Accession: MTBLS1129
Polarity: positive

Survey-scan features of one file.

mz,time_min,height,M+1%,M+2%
203.054,0.35,2.9e5,5,-
169.986,0.35,4.2e4,-,-
156.077,0.35,2.2e4,-,-
206.056,0.35,2.1e4,-,-
280.095,0.35,1.9e4,-,-
263.015,0.35,1.5e4,-,-
222.031,0.35,1.4e4,-,-
137.071,0.35,1.4e4,-,-
110.071,0.35,1.4e4,-,-
184.074,0.36,1.3e5,4,-
130.050,0.36,1.1e5,5,-
241.032,0.36,3.8e4,7,6
192.026,0.36,1.5e4,-,-
365.107,0.36,2.0e5,9,2
219.050,0.36,1.7e5,-,-
381.082,0.36,7.0e4,12,7
148.060,0.36,5.0e4,5,-
283.020,0.36,2.1e4,-,-
126.022,0.36,1.8e4,-,-
84.044,0.36,1.3e4,-,-
162.115,0.37,2.1e5,6,1
98.985,0.37,1.1e5,-,-
287.246,0.37,1.2e5,14,-
118.086,0.37,9.7e4,5,-
527.164,0.37,8.9e4,14,3
113.000,0.37,2.5e4,-,-
543.139,0.37,2.2e4,17,10
129.066,0.37,2.0e4,-,-
132.079,0.38,5.3e5,4,-
146.117,0.38,3.2e4,-,-
90.055,0.38,1.9e4,-,-
134.119,0.38,6.3e4,-,-
116.071,0.38,5.1e4,5,-
689.217,0.38,1.7e4,22,-
144.104,0.39,3.5e5,5,-
152.058,0.40,1.2e5,-,-
160.134,0.40,4.0e4,7,-
195.969,0.41,2.0e4,-,-
204.126,0.41,5.1e5,7,1
177.958,0.41,7.0e4,2,-
136.932,0.41,1.5e4,-,-
236.073,0.44,1.8e4,-,-
152.057,0.52,1.1e5,5,-
214.920,0.52,9.1e5,-,-
84.960,0.52,8.9e5,-,-
344.879,0.52,1.6e5,-,-
298.046,0.52,9.4e4,-,-
316.056,0.52,3.4e4,-,-
174.039,0.53,5.6e4,-,-
219.017,0.55,7.1e4,-,-
236.070,0.55,1.8e4,-,-
174.992,0.55,1.2e5,4,-
188.024,0.55,4.4e4,5,-
241.000,0.55,1.6e4,-,-
152.001,0.55,1.5e4,9,-
169.036,0.55,1.4e4,-,-
278.054,0.55,1.4e4,-,-
234.028,0.55,1.3e4,-,-
346.997,0.56,2.6e4,9,-
113.963,0.56,2.3e4,6,5
170.012,0.56,2.0e4,-,-
204.123,0.56,3.6e5,7,-
302.969,0.56,1.5e4,-,-
123.056,0.57,2.5e5,5,-
150.058,0.57,2.3e4,-,-
133.031,0.58,4.7e4,-,-
265.023,0.58,1.4e4,-,-
137.047,0.59,1.9e6,4,-
159.027,0.59,1.9e5,-,-
193.001,0.59,1.5e4,-,-
137.320,0.59,1.4e4,-,-
220.999,0.60,9.2e4,6,-
119.035,0.60,2.7e4,-,-
237.989,0.60,1.5e4,-,-
128.951,0.65,1.6e4,-,-
348.069,0.68,1.7e4,11,-
141.958,0.70,2.0e4,-,-
202.180,0.75,7.8e4,11,1
203.034,0.75,1.6e4,-,-
261.057,0.82,1.7e4,9,-
329.028,0.83,3.2e4,11,3
267.059,0.84,5.0e4,9,-
147.044,0.85,2.5e4,-,-
136.076,0.86,8.7e4,-,-
165.054,0.86,6.6e4,8,-
182.081,0.86,6.2e4,8,-
123.043,0.86,3.9e4,9,-
119.048,0.86,2.7e4,8,-
266.033,0.86,2.0e4,-,-
189.007,0.90,1.9e4,14,-
159.968,0.95,1.5e4,-,-
236.070,0.96,1.9e4,-,-
132.101,1.00,2.9e4,-,-
86.096,1.00,1.4e4,6,-
216.053,1.01,3.1e4,9,-
214.920,1.02,8.8e5,-,-
84.960,1.02,8.6e5,-,-
474.840,1.02,1.9e5,-,-
238.887,1.02,9.4e4,-,-
298.045,1.02,9.1e4,13,-
